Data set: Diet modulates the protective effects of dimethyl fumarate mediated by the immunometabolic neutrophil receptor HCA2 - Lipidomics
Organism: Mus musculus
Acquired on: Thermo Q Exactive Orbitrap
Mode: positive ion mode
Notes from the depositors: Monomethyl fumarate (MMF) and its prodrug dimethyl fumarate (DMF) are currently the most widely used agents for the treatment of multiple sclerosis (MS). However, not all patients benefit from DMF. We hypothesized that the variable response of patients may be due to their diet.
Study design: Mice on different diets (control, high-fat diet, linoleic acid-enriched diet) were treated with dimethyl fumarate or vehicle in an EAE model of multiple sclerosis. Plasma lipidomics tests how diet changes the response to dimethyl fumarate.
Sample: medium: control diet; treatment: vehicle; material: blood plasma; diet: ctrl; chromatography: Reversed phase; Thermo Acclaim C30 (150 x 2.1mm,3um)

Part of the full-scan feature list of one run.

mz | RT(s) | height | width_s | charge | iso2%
1195.843 | 915 | 2.7e5 | 8 | 1 | -
1217.825 | 915 | 2.0e5 | 10 | - | -
996.744 | 919 | 1.4e6 | 14 | 1 | 24
1018.726 | 919 | 2.3e5 | 11 | 1 | -
529.463 | 923 | 3.8e6 | 11 | 1 | 7
671.524 | 923 | 3.0e6 | 9 | 1 | 11
666.568 | 923 | 1.7e6 | 9 | 1 | 8
569.455 | 923 | 1.1e6 | 9 | 1 | -
545.457 | 923 | 6.6e5 | 9 | - | -
473.400 | 923 | 5.5e5 | 9 | 1 | -
546.463 | 923 | 3.9e5 | 9 | 1 | -
555.582 | 923 | 3.7e5 | 11 | 1 | -
687.497 | 923 | 2.2e5 | 9 | 1 | -
806.650 | 924 | 1.2e7 | 11 | 1 | 14
758.608 | 924 | 6.3e6 | 12 | 1 | 11
766.657 | 924 | 5.5e6 | 11 | 1 | 14
784.668 | 924 | 4.2e6 | 11 | 1 | 14
604.604 | 924 | 2.3e6 | 11 | 1 | 12
617.588 | 924 | 2.2e6 | 12 | 1 | 9
780.590 | 924 | 1.5e6 | 12 | 1 | -
802.572 | 924 | 8.8e5 | 12 | 1 | -
642.581 | 924 | 6.9e5 | 11 | 1 | -
870.559 | 924 | 4.1e5 | 12 | 1 | -
586.593 | 924 | 3.5e5 | 11 | 1 | -
938.547 | 924 | 3.5e5 | 12 | 1 | -
602.589 | 924 | 2.7e5 | 11 | 1 | -
549.508 | 924 | 2.1e5 | 13 | - | -
970.728 | 926 | 1.6e6 | 13 | 1 | 21
874.633 | 926 | 2.7e5 | 11 | 1 | -
605.512 | 926 | 2.6e5 | 11 | 1 | -
992.711 | 926 | 2.3e5 | 11 | 1 | -
866.665 | 929 | 4.0e6 | 14 | 1 | -
868.679 | 929 | 2.9e6 | 19 | 1 | 14
888.646 | 929 | 6.1e5 | 14 | 1 | -
654.641 | 929 | 5.1e5 | 11 | 1 | -
669.621 | 929 | 4.7e5 | 11 | 1 | -
890.662 | 929 | 4.6e5 | 17 | - | -
695.559 | 929 | 2.3e5 | 13 | 1 | -
906.261 | 931 | 7.9e6 | 11 | 1 | 78
837.680 | 931 | 2.6e6 | 15 | 1 | 18
904.659 | 931 | 1.0e6 | 17 | 1 | 23
631.528 | 931 | 4.5e5 | 13 | 1 | -
893.627 | 931 | 2.4e5 | 16 | - | -
820.622 | 931 | 2.2e5 | 16 | 1 | -
813.766 | 931 | 2.2e5 | 17 | 1 | -
815.697 | 934 | 1.1e7 | 17 | 1 | 9
864.685 | 934 | 3.9e5 | 24 | 1 | -
657.544 | 934 | 3.2e5 | 12 | 1 | -
1108.623 | 934 | 2.0e5 | 15 | - | -
900.686 | 935 | 6.9e5 | 17 | 1 | -
973.657 | 935 | 2.3e5 | 20 | 1 | -
685.438 | 937 | 3.0e5 | 27 | 1 | -
826.669 | 938 | 1.8e6 | 24 | 1 | 11
935.733 | 938 | 1.1e6 | 15 | 1 | 22
750.409 | 938 | 7.7e5 | 12 | 1 | 48
1355.834 | 938 | 5.6e5 | 6 | 1 | 76
1079.901 | 938 | 3.3e5 | 8 | 1 | 37
794.608 | 938 | 2.3e5 | 13 | 1 | -
930.777 | 938 | 1.9e5 | 15 | 1 | -
1498.939 | 940 | 8.6e5 | 11 | 1 | 39
1520.920 | 940 | 5.5e5 | 11 | 1 | 37
1515.965 | 940 | 4.0e5 | 11 | 1 | 40
618.581 | 940 | 2.1e5 | 7 | - | -
688.623 | 941 | 1.4e6 | 15 | 1 | 13
666.641 | 941 | 1.1e6 | 14 | 1 | 13
593.599 | 943 | 1.1e6 | 11 | 1 | 9
615.581 | 943 | 7.1e5 | 11 | 1 | -
827.703 | 946 | 6.9e6 | 15 | 1 | 15
842.665 | 946 | 5.3e6 | 21 | 1 | 15
789.687 | 946 | 1.9e6 | 14 | 1 | 12
849.685 | 946 | 1.5e6 | 18 | 1 | -
972.745 | 946 | 9.5e5 | 11 | 1 | 25
832.665 | 946 | 8.5e5 | 11 | 1 | -
784.624 | 946 | 7.9e5 | 13 | 1 | -
864.647 | 946 | 6.4e5 | 21 | 1 | -
811.669 | 946 | 4.3e5 | 18 | 1 | -
917.673 | 946 | 4.2e5 | 14 | 1 | -
946.729 | 946 | 3.7e5 | 11 | 1 | -
752.621 | 946 | 3.4e5 | 11 | - | -
932.635 | 946 | 2.4e5 | 18 | 1 | -
792.672 | 946 | 2.4e5 | 13 | - | -
992.764 | 946 | 2.0e5 | 11 | 1 | -
656.597 | 948 | 1.1e6 | 11 | 1 | 10
705.502 | 948 | 6.4e5 | 25 | 1 | -
858.639 | 948 | 4.4e5 | 13 | 1 | -
727.484 | 948 | 3.8e5 | 26 | 1 | 13
616.605 | 948 | 3.6e5 | 11 | 1 | -
634.615 | 948 | 2.5e5 | 9 | 1 | -
863.672 | 948 | 2.2e5 | 21 | - | -
593.456 | 948 | 2.1e5 | 9 | - | -
648.630 | 948 | 1.9e5 | 25 | 1 | -
874.669 | 951 | 1.0e6 | 22 | 1 | -
894.698 | 951 | 2.6e5 | 23 | 1 | -
662.607 | 952 | 1.8e6 | 11 | 1 | 10
640.625 | 952 | 1.5e6 | 11 | 1 | 10
808.623 | 952 | 8.1e5 | 16 | 1 | -
619.603 | 952 | 3.9e5 | 13 | 1 | -
840.683 | 952 | 2.7e5 | 24 | 1 | -
622.614 | 952 | 2.5e5 | 11 | 1 | -
933.716 | 954 | 2.8e5 | 14 | 1 | -
833.710 | 956 | 1.5e6 | 12 | 1 | 16
902.700 | 956 | 1.2e6 | 18 | 1 | -
804.648 | 956 | 8.0e5 | 16 | 1 | -
746.606 | 956 | 5.8e5 | 23 | 1 | -
684.650 | 956 | 5.6e5 | 11 | 1 | -
846.706 | 956 | 4.0e5 | 11 | 1 | -
924.682 | 956 | 3.2e5 | 14 | 1 | -
758.642 | 956 | 2.3e5 | 36 | - | -
745.597 | 956 | 2.0e5 | 21 | - | -
891.654 | 959 | 5.6e6 | 15 | 1 | 15
959.642 | 959 | 1.9e6 | 17 | 1 | 18
1027.629 | 959 | 1.5e6 | 15 | 1 | 17
1095.618 | 959 | 9.1e5 | 17 | 1 | 21
1624.344 | 959 | 7.9e5 | 7 | 1 | 51
839.639 | 959 | 5.5e5 | 11 | 1 | 17
1163.605 | 959 | 5.5e5 | 17 | 1 | -
908.645 | 959 | 5.0e5 | 17 | 1 | -
855.692 | 959 | 4.6e5 | 14 | 1 | -
630.580 | 959 | 4.6e5 | 12 | 1 | -
973.656 | 959 | 4.3e5 | 15 | 1 | -
796.623 | 959 | 3.8e5 | 12 | - | -
1109.632 | 959 | 3.7e5 | 17 | 1 | -
824.168 | 959 | 3.4e5 | 13 | - | -
764.593 | 959 | 3.4e5 | 13 | - | -
949.612 | 959 | 3.1e5 | 17 | 1 | 59
1231.592 | 959 | 2.9e5 | 19 | 1 | -
1017.599 | 959 | 2.9e5 | 17 | 1 | 38
1224.506 | 959 | 2.3e5 | 7 | - | -
1085.586 | 959 | 2.3e5 | 20 | - | -
590.587 | 959 | 2.2e5 | 12 | - | -
853.688 | 962 | 9.3e5 | 27 | - | -
881.625 | 962 | 6.1e5 | 15 | 1 | 32
948.742 | 962 | 5.2e5 | 10 | 1 | -
801.624 | 962 | 4.8e5 | 12 | 1 | -
905.670 | 962 | 4.7e5 | 15 | 1 | -
771.612 | 962 | 4.2e5 | 17 | - | -
830.663 | 962 | 4.1e5 | 27 | 1 | -
1041.644 | 962 | 3.9e5 | 15 | 1 | -
1177.620 | 962 | 2.7e5 | 15 | 1 | -
964.738 | 962 | 2.6e5 | 13 | - | -
846.676 | 962 | 2.4e5 | 12 | 1 | -
766.657 | 962 | 2.4e5 | 17 | 1 | -
976.630 | 962 | 2.1e5 | 19 | 1 | -
1044.619 | 962 | 2.0e5 | 17 | 1 | -
797.628 | 963 | 3.7e5 | 19 | 1 | 26
517.461 | 963 | 3.0e5 | 7 | - | -
829.266 | 967 | 7.2e5 | 9 | 1 | 72
860.651 | 967 | 2.8e5 | 19 | 1 | -
876.683 | 969 | 1.6e6 | 22 | 1 | -
832.621 | 969 | 8.9e5 | 21 | 1 | -
898.667 | 969 | 2.7e5 | 23 | 1 | -
810.638 | 971 | 2.9e6 | 10 | 1 | 13
915.706 | 971 | 1.7e6 | 12 | 1 | -
889.691 | 971 | 7.5e5 | 11 | 1 | -
669.619 | 971 | 5.9e5 | 12 | 1 | -
854.602 | 971 | 5.1e5 | 10 | 1 | -
875.714 | 971 | 5.1e5 | 26 | - | -
910.754 | 971 | 3.3e5 | 12 | 1 | -
922.589 | 971 | 2.4e5 | 10 | 1 | -
820.665 | 973 | 8.6e6 | 11 | 1 | 15
780.673 | 973 | 3.3e6 | 11 | 1 | 14
798.684 | 973 | 2.6e6 | 11 | 1 | 14
618.619 | 973 | 1.4e6 | 11 | 1 | 9
834.638 | 973 | 8.5e5 | 16 | 1 | 31
772.619 | 973 | 2.6e5 | 27 | 1 | -
600.609 | 973 | 2.3e5 | 10 | 1 | -
856.619 | 973 | 2.3e5 | 17 | 1 | -
888.648 | 973 | 2.0e5 | 10 | 1 | -
619.528 | 975 | 2.3e6 | 10 | 1 | 9
671.560 | 975 | 1.8e6 | 10 | 1 | 12
850.669 | 975 | 9.3e5 | 30 | 1 | -
656.597 | 975 | 7.1e5 | 10 | 1 | -
631.567 | 975 | 4.8e5 | 10 | 1 | -
758.608 | 975 | 4.8e5 | 13 | 1 | -
668.656 | 975 | 4.5e5 | 10 | 1 | -
666.605 | 975 | 4.2e5 | 10 | 1 | -
830.707 | 975 | 4.2e5 | 12 | - | -
579.536 | 975 | 3.5e5 | 10 | 1 | -
909.715 | 975 | 3.2e5 | 13 | 1 | -
616.604 | 975 | 2.7e5 | 10 | 1 | -
880.679 | 977 | 6.0e5 | 15 | 1 | -
645.545 | 979 | 3.4e6 | 11 | 1 | 10
605.552 | 979 | 7.9e5 | 11 | 1 | 9
640.589 | 979 | 4.8e5 | 11 | 1 | 8
661.540 | 979 | 3.1e5 | 11 | 1 | -
878.701 | 981 | 2.6e6 | 23 | 1 | -
776.654 | 982 | 1.0e6 | 23 | 1 | 14
786.639 | 982 | 2.6e5 | 15 | 1 | -
581.491 | 984 | 4.5e5 | 8 | 1 | -
597.466 | 984 | 2.7e5 | 8 | 1 | -
980.280 | 986 | 1.6e6 | 11 | 1 | 88
808.623 | 986 | 9.7e5 | 11 | 1 | -
576.536 | 986 | 9.2e5 | 11 | 1 | 8
913.691 | 986 | 6.1e5 | 15 | 1 | -
908.737 | 986 | 3.9e5 | 13 | 1 | -
830.604 | 986 | 2.7e5 | 11 | 1 | -
852.588 | 986 | 2.2e5 | 11 | 1 | -
900.683 | 988 | 3.3e5 | 24 | - | -
1229.114 | 988 | 2.8e5 | 6 | - | -
734.606 | 988 | 2.6e5 | 12 | 1 | -
